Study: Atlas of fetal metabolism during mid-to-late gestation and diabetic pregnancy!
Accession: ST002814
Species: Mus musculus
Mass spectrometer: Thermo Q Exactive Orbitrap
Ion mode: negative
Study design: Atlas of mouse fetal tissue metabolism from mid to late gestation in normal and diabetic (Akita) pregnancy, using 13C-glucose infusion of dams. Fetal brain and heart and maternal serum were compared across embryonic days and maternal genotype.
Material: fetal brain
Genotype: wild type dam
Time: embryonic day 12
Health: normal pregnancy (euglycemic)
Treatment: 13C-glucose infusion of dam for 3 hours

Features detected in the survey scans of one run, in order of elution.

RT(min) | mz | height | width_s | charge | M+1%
0.66 | 128.9947 | 3.5e5 | 27 | - | -
1.39 | 885.5423 | 5.1e6 | 15 | 1 | 53
1.39 | 883.5274 | 2.9e6 | 15 | 1 | 53
1.39 | 834.5226 | 2.8e6 | 15 | 1 | 56
1.39 | 810.5229 | 1.5e6 | 15 | 1 | 51
1.39 | 760.5090 | 1.1e6 | 18 | 1 | 47
1.39 | 857.5121 | 9.5e5 | 15 | 1 | 49
1.39 | 747.5121 | 8.7e5 | 20 | - | -
1.39 | 786.5234 | 8.0e5 | 18 | 1 | 58
1.39 | 838.5533 | 6.0e5 | 18 | 1 | 49
1.39 | 806.4915 | 5.7e5 | 18 | 1 | 55
1.39 | 808.5064 | 4.7e5 | 15 | 1 | 43
1.39 | 788.5400 | 4.2e5 | 15 | - | -
1.39 | 832.5066 | 4.0e5 | 20 | 1 | 84
1.39 | 758.4921 | 3.4e5 | 20 | - | -
1.39 | 732.4766 | 3.2e5 | 12 | 1 | 42
1.39 | 782.4916 | 2.8e5 | 23 | - | -
1.39 | 98.3955 | 2.3e5 | 12 | - | -
1.39 | 784.5069 | 2.2e5 | 20 | - | -
1.44 | 653.2961 | 1.4e6 | 23 | 1 | 38
1.44 | 748.5211 | 7.5e5 | 26 | 1 | 42
1.44 | 485.3078 | 7.0e5 | 23 | - | -
1.44 | 746.5072 | 5.0e5 | 20 | - | -
1.44 | 722.5074 | 4.5e5 | 26 | - | -
1.44 | 772.5224 | 3.8e5 | 26 | 1 | 60
1.44 | 738.5022 | 3.7e5 | 26 | 1 | 48
1.44 | 469.2456 | 3.5e5 | 20 | - | -
1.44 | 765.5194 | 3.2e5 | 12 | - | -
1.49 | 485.2784 | 1.4e8 | 23 | 1 | 32
1.49 | 547.2783 | 3.9e7 | 20 | 1 | 34
1.49 | 697.2856 | 5.7e6 | 23 | 1 | 36
1.49 | 339.1970 | 4.4e6 | 23 | 1 | 21
1.49 | 842.5485 | 9.4e5 | 34 | 1 | 55
1.49 | 255.1877 | 8.8e5 | 31 | - | -
1.49 | 790.5169 | 8.3e5 | 34 | 1 | 45
1.49 | 844.5623 | 7.2e5 | 31 | 1 | 47
1.49 | 868.5641 | 5.7e5 | 32 | 1 | 45
1.49 | 470.2532 | 5.0e5 | 20 | 1 | 29
1.49 | 313.0762 | 4.0e5 | 20 | - | -
1.49 | 866.5476 | 3.8e5 | 29 | 1 | 56
1.49 | 870.5788 | 3.6e5 | 40 | 1 | 62
1.49 | 816.5326 | 3.6e5 | 34 | 1 | 71
1.49 | 121.3204 | 3.3e5 | 23 | - | -
1.49 | 293.1763 | 3.1e5 | 17 | - | -
1.49 | 303.1971 | 2.8e5 | 20 | - | -
1.49 | 501.2746 | 2.6e5 | 32 | - | -
1.49 | 77.4774 | 2.5e5 | 23 | - | -
1.49 | 484.9941 | 2.4e5 | 14 | 3 | 131
1.53 | 255.2308 | 1.7e8 | 19 | 1 | 17
1.53 | 283.2619 | 1.3e8 | 26 | 1 | 19
1.53 | 311.1662 | 8.5e6 | 20 | 1 | 17
1.53 | 325.1815 | 8.3e6 | 20 | 1 | 19
1.53 | 281.2467 | 4.6e6 | 22 | 1 | 18
1.53 | 792.5333 | 3.3e6 | 37 | 1 | 49
1.53 | 297.1505 | 2.6e6 | 20 | 1 | 17
1.53 | 820.5644 | 2.5e6 | 42 | 1 | 54
1.53 | 818.5489 | 1.9e6 | 37 | 1 | 47
1.53 | 297.2411 | 1.6e6 | 19 | 1 | 19
1.53 | 269.2466 | 1.5e6 | 26 | 1 | 22
1.53 | 384.3088 | 1.3e6 | 22 | 1 | 20
1.53 | 253.2154 | 1.1e6 | 19 | 1 | 19
1.53 | 327.2299 | 9.1e5 | 20 | 1 | 24
1.53 | 303.2308 | 7.8e5 | 22 | 1 | 24
1.53 | 846.5797 | 6.7e5 | 40 | 1 | 53
1.53 | 279.2311 | 6.6e5 | 22 | - | -
1.53 | 400.3032 | 6.3e5 | 25 | 1 | 31
1.53 | 227.2383 | 6.3e5 | 28 | - | -
1.53 | 265.1460 | 5.2e5 | 22 | - | -
1.53 | 483.2716 | 4.9e5 | 22 | 1 | 37
1.53 | 374.1973 | 3.7e5 | 17 | - | -
1.53 | 335.1837 | 3.6e5 | 22 | 1 | 34
1.53 | 485.1519 | 3.6e5 | 29 | - | -
1.53 | 70.8155 | 2.9e5 | 26 | - | -
1.53 | 227.1085 | 2.5e5 | 17 | - | -
1.53 | 774.5352 | 2.4e5 | 29 | - | -
1.53 | 840.5314 | 2.3e5 | 34 | - | -
1.58 | 227.1995 | 9.8e7 | 19 | 1 | 14
1.58 | 449.1464 | 5.7e6 | 19 | 1 | 20
1.58 | 282.2779 | 5.2e6 | 31 | 1 | 22
1.58 | 447.1307 | 4.4e6 | 19 | 1 | 21
1.58 | 357.2981 | 3.4e6 | 25 | 1 | 24
1.58 | 241.2151 | 1.3e6 | 22 | 1 | 15
1.58 | 280.3106 | 1.3e6 | 11 | 1 | 19
1.58 | 269.2102 | 1.2e6 | 19 | 1 | 18
1.58 | 255.2727 | 1.0e6 | 14 | 1 | 17
1.58 | 401.2875 | 8.2e5 | 29 | 1 | 27
1.58 | 248.0780 | 8.2e5 | 19 | 2 | 29
1.58 | 766.5170 | 7.5e5 | 31 | 1 | 40
1.58 | 283.3108 | 7.3e5 | 14 | 1 | 20
1.58 | 299.2568 | 7.1e5 | 19 | 1 | 19
1.58 | 283.2072 | 6.3e5 | 8 | 1 | 23
1.58 | 271.2256 | 5.7e5 | 17 | - | -
1.58 | 336.3244 | 4.6e5 | 31 | 1 | 36
1.58 | 339.2259 | 4.5e5 | 23 | - | -
1.58 | 298.2364 | 4.2e5 | 19 | - | -
1.58 | 356.2778 | 3.7e5 | 25 | - | -
1.58 | 241.1788 | 3.5e5 | 14 | - | -
1.58 | 401.3237 | 2.4e5 | 31 | - | -
1.58 | 239.1995 | 2.4e5 | 19 | - | -
1.62 | 280.2623 | 2.2e8 | 28 | 1 | 19
